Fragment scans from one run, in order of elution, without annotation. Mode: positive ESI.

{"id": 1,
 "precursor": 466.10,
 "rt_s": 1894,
 "mzs": [463.77, 466.26],
 "intensities": [18, 100]}

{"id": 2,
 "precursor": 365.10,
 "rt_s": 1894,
 "mzs": [363.14, 364.97, 365.22],
 "intensities": [2, 8, 100]}

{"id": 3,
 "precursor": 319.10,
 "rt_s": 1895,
 "mzs": [318.97, 319.24],
 "intensities": [100, 77]}

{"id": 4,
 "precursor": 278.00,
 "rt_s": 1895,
 "mzs": [276.11, 277.97],
 "intensities": [44, 100]}

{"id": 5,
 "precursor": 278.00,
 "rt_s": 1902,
 "mzs": [275.13, 278.00, 278.20],
 "intensities": [6, 100, 12]}

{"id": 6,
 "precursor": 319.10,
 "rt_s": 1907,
 "mzs": [316.97, 319.12],
 "intensities": [94, 100]}

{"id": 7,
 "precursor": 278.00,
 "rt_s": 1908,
 "mzs": [256.93, 275.13, 278.11],
 "intensities": [21, 8, 100]}

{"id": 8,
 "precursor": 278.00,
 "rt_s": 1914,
 "mzs": [256.93, 276.22, 278.18],
 "intensities": [22, 20, 100]}

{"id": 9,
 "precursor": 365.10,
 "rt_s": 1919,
 "mzs": [363.20, 365.16],
 "intensities": [47, 100]}

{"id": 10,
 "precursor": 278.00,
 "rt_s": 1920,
 "mzs": [276.18, 278.19],
 "intensities": [53, 100]}

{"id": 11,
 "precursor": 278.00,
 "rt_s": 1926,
 "mzs": [276.14, 278.03, 278.26],
 "intensities": [61, 100, 21]}

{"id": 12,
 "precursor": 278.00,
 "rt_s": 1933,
 "mzs": [276.27, 278.15],
 "intensities": [6, 100]}

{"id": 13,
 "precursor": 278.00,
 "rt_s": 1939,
 "mzs": [276.16, 278.13],
 "intensities": [18, 100]}

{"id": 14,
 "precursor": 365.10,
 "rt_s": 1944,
 "mzs": [363.26, 365.11],
 "intensities": [5, 100]}

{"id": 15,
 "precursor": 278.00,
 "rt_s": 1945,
 "mzs": [276.11, 278.16],
 "intensities": [44, 100]}

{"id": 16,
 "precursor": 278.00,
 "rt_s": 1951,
 "mzs": [276.10, 276.29, 278.18],
 "intensities": [58, 3, 100]}

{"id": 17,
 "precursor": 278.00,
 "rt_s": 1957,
 "mzs": [276.22, 278.04],
 "intensities": [100, 55]}

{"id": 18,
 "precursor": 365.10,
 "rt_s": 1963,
 "mzs": [363.24, 364.83, 365.26],
 "intensities": [100, 5, 85]}

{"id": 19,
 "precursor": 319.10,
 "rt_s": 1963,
 "mzs": [317.05, 319.13],
 "intensities": [15, 100]}

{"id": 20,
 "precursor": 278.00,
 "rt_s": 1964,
 "mzs": [276.06, 276.25, 278.13],
 "intensities": [49, 49, 100]}

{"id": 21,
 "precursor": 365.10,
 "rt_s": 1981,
 "mzs": [363.21, 364.81, 365.34],
 "intensities": [17, 28, 100]}

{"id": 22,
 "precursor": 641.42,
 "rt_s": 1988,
 "mzs": [179.07, 222.94, 237.07, 255.07, 269.11, 285.10, 323.07, 339.07, 359.16, 367.42, 383.20, 425.27, 431.20, 433.17, 434.33, 467.55, 477.10, 522.90, 567.22, 607.46, 622.26, 623.30],
 "intensities": [44, 36, 36, 56, 49, 58, 40, 46, 49, 35, 30, 33, 38, 60, 48, 38, 59, 30, 100, 49, 33, 48]}

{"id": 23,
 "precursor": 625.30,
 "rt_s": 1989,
 "mzs": [196.98, 253.16, 255.07, 285.18, 308.20, 309.07, 329.15, 337.07, 343.19, 345.16, 359.14, 403.18, 415.07, 415.79, 417.23, 465.22, 477.19, 550.20, 551.30, 587.21, 593.20, 607.36],
 "intensities": [50, 37, 59, 50, 40, 34, 83, 66, 41, 60, 33, 100, 36, 39, 74, 35, 61, 57, 60, 38, 52, 60]}

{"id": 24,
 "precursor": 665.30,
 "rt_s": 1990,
 "mzs": [221.00, 253.05, 255.13, 327.19, 329.08, 339.14, 346.16, 349.32, 357.06, 369.19, 385.13, 388.98, 399.15, 421.16, 431.09, 468.32, 473.24, 560.33, 591.26, 599.42, 608.47, 629.23],
 "intensities": [29, 68, 54, 35, 100, 30, 48, 35, 40, 50, 45, 31, 57, 38, 48, 41, 39, 40, 47, 42, 32, 32]}

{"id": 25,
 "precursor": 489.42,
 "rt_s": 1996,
 "mzs": [195.09, 211.09, 250.97, 255.04, 265.11, 267.05, 269.01, 271.08, 283.05, 297.11, 313.20, 329.13, 341.09, 357.12, 388.20, 389.09, 401.22, 415.15, 455.24, 457.18, 470.27, 471.29],
 "intensities": [25, 48, 31, 33, 25, 33, 27, 34, 100, 38, 30, 45, 35, 26, 26, 27, 28, 63, 29, 38, 40, 65]}

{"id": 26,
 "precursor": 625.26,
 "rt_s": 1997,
 "mzs": [181.17, 211.07, 251.10, 253.94, 255.08, 255.34, 269.00, 285.18, 287.02, 309.07, 329.19, 345.15, 346.05, 371.12, 397.14, 417.19, 470.28, 477.24, 493.19, 550.29, 560.20, 607.32],
 "intensities": [25, 38, 23, 24, 100, 31, 27, 46, 23, 26, 77, 39, 27, 39, 23, 52, 23, 39, 24, 35, 23, 31]}

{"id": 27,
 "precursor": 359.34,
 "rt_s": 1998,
 "mzs": [123.24, 153.04, 169.19, 197.02, 209.16, 209.93, 227.12, 259.95, 267.23, 285.03, 311.13, 313.23, 323.28, 329.18, 330.35, 331.33, 331.67, 332.17, 340.16, 341.21, 359.33, 359.69],
 "intensities": [1, 1, 1, 1, 1, 2, 1, 1, 1, 1, 1, 1, 1, 2, 1, 7, 1, 1, 1, 4, 100, 17]}

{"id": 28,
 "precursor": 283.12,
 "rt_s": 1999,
 "mzs": [123.25, 123.63, 155.07, 155.50, 157.94, 209.05, 209.34, 210.07],
 "intensities": [50, 5, 100, 8, 9, 84, 20, 33]}

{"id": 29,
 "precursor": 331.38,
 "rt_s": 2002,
 "mzs": [329.32, 331.28, 331.60],
 "intensities": [11, 100, 20]}

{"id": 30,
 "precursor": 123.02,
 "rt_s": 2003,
 "mzs": [122.32, 123.29],
 "intensities": [5, 100]}

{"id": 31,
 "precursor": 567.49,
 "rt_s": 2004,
 "mzs": [193.07, 196.91, 211.11, 237.08, 253.06, 269.06, 271.00, 285.14, 287.09, 301.01, 310.93, 323.20, 343.10, 345.15, 387.19, 419.15, 437.21, 479.32, 493.18, 522.70, 549.37, 549.74],
 "intensities": [22, 47, 22, 21, 20, 22, 63, 34, 35, 29, 30, 35, 25, 55, 19, 70, 30, 22, 57, 20, 100, 33]}

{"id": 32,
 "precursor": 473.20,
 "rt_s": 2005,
 "mzs": [159.01, 163.16, 180.99, 195.03, 209.06, 235.07, 237.06, 255.10, 267.03, 271.04, 283.05, 297.07, 319.18, 325.06, 341.20, 342.17, 384.06, 385.13, 399.12, 454.25, 455.18, 467.58],
 "intensities": [34, 30, 35, 28, 66, 30, 39, 100, 50, 38, 76, 37, 31, 33, 57, 31, 37, 35, 55, 51, 83, 31]}

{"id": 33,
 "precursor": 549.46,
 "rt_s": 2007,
 "mzs": [243.07, 243.46, 350.07, 391.06, 398.95, 435.45, 435.87, 490.08, 492.20, 492.57, 512.17, 512.59, 513.08, 513.52, 531.17, 531.58, 541.32],
 "intensities": [44, 3, 20, 10, 15, 88, 9, 30, 46, 3, 64, 6, 81, 7, 100, 9, 36]}

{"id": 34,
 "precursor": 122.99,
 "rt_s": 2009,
 "mzs": [94.57, 94.98, 95.57, 96.00, 121.20, 123.26],
 "intensities": [2, 1, 2, 1, 2, 100]}

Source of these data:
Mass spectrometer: Amazon SL (Bruker Daltonics amaZon series)
Sample: run type: blank; method: LC-MS/MS MRM positive mode, ion trap
Title: Quantification and validation (MRM) of analysis - compounds isolated from Heteropterys umbellata (Malpighiaceae)
